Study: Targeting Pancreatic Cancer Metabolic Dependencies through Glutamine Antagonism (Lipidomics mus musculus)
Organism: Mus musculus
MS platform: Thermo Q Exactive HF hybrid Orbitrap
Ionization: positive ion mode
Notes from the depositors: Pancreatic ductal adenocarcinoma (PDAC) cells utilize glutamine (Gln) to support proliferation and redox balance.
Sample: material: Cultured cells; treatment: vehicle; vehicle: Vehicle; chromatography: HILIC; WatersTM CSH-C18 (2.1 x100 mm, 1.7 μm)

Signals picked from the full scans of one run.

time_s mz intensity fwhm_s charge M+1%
962 802.6323 4.2e4 5 - -
962 1205.3137 3.9e4 10 1 90
962 1246.3407 3.1e4 6 - -
962 1204.3126 2.9e4 6 - -
962 844.7343 2.2e4 9 - -
963 919.6566 1.2e5 6 - -
963 632.6362 7.8e4 6 1 55
963 568.5661 4.1e4 12 1 42
963 388.2539 1.7e4 221 - -
965 839.6968 2.0e5 5 1 60
965 735.7336 1.3e5 6 1 52
965 749.7492 1.1e5 6 1 53
965 1318.2318 1.1e5 6 1 88
965 686.5844 7.3e4 6 - -
965 755.5885 6.7e4 6 1 55
965 692.6191 3.0e4 6 - -
965 372.1839 2.1e4 220 - -
965 813.5479 1.8e4 7 - -
965 512.4158 1.4e4 114 - -
965 541.3201 1.3e4 25 - -
965 531.4404 1.3e4 112 - -
965 528.4736 1.3e4 133 - -
965 356.0690 1.3e4 29 - -
966 365.3047 4.0e4 9 - -
966 828.6846 3.2e4 9 1 74
966 705.5998 2.7e4 17 - -
966 431.1786 1.9e4 13 - -
966 797.5785 1.4e4 35 - -
966 454.2645 1.3e4 34 - -
968 674.6444 6.6e4 6 - -
968 729.5729 5.4e4 7 - -
968 696.6264 4.0e4 7 - -
968 569.5499 3.9e4 7 - -
968 551.5398 2.0e4 10 - -
968 976.3374 1.5e4 7 - -
969 829.7156 1.4e5 6 1 47
969 777.5692 5.1e4 14 1 48
969 719.5160 3.8e4 15 1 51
969 851.6980 3.7e4 9 - -
969 736.5428 2.7e4 28 1 62
969 456.1919 1.9e4 22 - -
971 1559.4462 1.0e5 4 1 79
971 1517.4207 8.2e4 4 1 120
972 856.7151 5.7e4 8 1 62
972 650.6095 5.5e4 6 1 37
972 594.6012 1.7e4 7 - -
973 836.6946 1.8e5 9 - -
973 814.7130 1.5e5 9 1 52
973 633.5817 6.2e4 6 1 51
973 655.5638 5.6e4 6 1 55
973 578.6597 4.7e4 9 1 50
973 852.6818 3.6e4 8 1 40
973 677.5830 3.3e4 9 1 35
973 691.6346 2.7e4 5 - -
973 676.6239 2.6e4 5 - -
973 659.5975 2.4e4 5 - -
973 681.5791 2.3e4 5 - -
973 545.4565 1.8e4 12 - -
973 680.6190 1.4e4 7 - -
973 697.5743 1.3e4 11 - -
974 664.5728 9.1e4 27 1 52
974 595.5663 5.0e4 9 1 40
974 617.5482 3.9e4 12 1 50
974 669.5282 3.4e4 19 1 56
974 577.5554 1.8e4 12 - -
974 653.6195 1.6e4 8 - -
974 612.5930 1.5e4 16 - -
976 654.6032 4.3e4 7 - -
976 659.5585 2.5e4 5 - -
977 786.6377 5.0e4 5 - -
977 656.5829 3.6e4 18 - -
977 361.2345 2.5e4 142 - -
977 638.6085 1.8e4 12 - -
978 646.6112 2.0e5 5 1 43
978 682.6823 1.8e5 5 1 44
978 848.6949 4.8e4 5 - -
978 1319.3584 3.4e4 5 1 124
978 1278.3329 3.2e4 5 1 120
978 697.6091 1.8e4 18 - -
978 643.5636 1.3e4 7 - -
980 835.6003 7.9e4 5 - -
980 668.6555 5.1e4 4 - -
980 662.6447 4.2e4 5 1 47
980 676.6601 3.3e4 5 - -
980 720.6980 3.1e4 11 1 46
980 898.7260 2.9e4 5 - -
980 690.6372 2.7e4 5 - -
980 684.6297 2.6e4 16 - -
980 644.6339 1.5e4 8 - -
981 1390.9751 6.8e4 7 1 92
981 788.6533 6.3e4 7 1 43
981 1395.9302 4.0e4 5 1 83
981 853.6813 3.1e4 4 1 87
981 1364.9603 2.6e4 5 1 86
981 1417.9136 2.3e4 5 - -
981 1373.9489 2.3e4 7 - -
981 1369.9148 2.1e4 5 - -
981 547.4727 1.6e4 5 - -
982 694.6823 1.8e5 5 1 50
982 658.6112 1.7e5 5 - -
